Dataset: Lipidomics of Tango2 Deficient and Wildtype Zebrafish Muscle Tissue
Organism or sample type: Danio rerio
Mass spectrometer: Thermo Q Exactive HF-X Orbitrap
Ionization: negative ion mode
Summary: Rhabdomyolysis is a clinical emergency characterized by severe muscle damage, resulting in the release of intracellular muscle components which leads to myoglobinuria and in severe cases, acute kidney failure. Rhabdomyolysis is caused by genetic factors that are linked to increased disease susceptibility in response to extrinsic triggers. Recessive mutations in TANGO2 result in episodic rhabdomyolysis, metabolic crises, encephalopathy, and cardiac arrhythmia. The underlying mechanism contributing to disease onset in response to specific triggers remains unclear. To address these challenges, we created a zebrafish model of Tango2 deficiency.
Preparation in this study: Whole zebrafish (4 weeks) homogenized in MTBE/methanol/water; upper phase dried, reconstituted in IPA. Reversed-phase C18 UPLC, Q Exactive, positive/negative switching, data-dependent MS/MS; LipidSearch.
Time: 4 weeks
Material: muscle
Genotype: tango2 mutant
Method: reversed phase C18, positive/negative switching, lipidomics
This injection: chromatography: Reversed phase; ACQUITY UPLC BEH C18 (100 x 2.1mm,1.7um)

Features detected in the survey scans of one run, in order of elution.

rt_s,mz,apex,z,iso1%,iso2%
140,538.317,6.2e5,-,-,-
140,861.604,2.8e5,-,-,-
140,796.085,2.5e5,-,-,-
141,351.221,4.8e5,-,-,-
141,323.190,3.6e5,-,-,-
141,846.083,3.4e5,-,-,-
141,451.018,3.1e5,-,-,-
143,367.286,8.3e5,-,-,-
143,920.169,2.7e5,-,-,-
144,528.311,5.0e5,-,-,-
144,332.113,3.2e5,-,-,-
144,461.003,2.7e5,-,-,-
144,610.207,2.4e5,-,-,-
145,588.333,6.1e5,-,-,-
145,353.215,3.6e5,-,-,-
145,863.624,3.1e5,-,-,-
145,218.987,1.6e5,-,-,-
147,311.259,4.8e5,-,-,-
147,425.328,4.5e5,-,-,-
147,450.264,3.7e5,-,-,-
147,266.986,2.6e5,-,-,-
148,863.545,1.0e6,1,33,-
148,1466.976,2.8e5,-,-,-
148,521.021,2.5e5,-,-,-
150,218.943,9.6e5,-,-,-
150,552.275,4.2e5,-,-,-
151,228.969,2.6e5,-,-,-
153,279.233,5.4e5,-,-,-
153,370.993,3.6e5,-,-,-
153,491.049,2.2e5,-,-,-
153,201.835,1.9e5,-,-,-
154,500.280,9.0e5,-,-,-
154,341.270,4.3e5,-,-,-
154,862.526,2.6e5,-,-,-
155,863.532,1.3e6,-,-,-
155,862.581,6.2e5,1,46,-
155,628.046,6.1e5,-,-,-
155,215.868,4.5e5,-,-,-
155,299.259,3.6e5,-,-,-
155,471.025,2.8e5,-,-,-
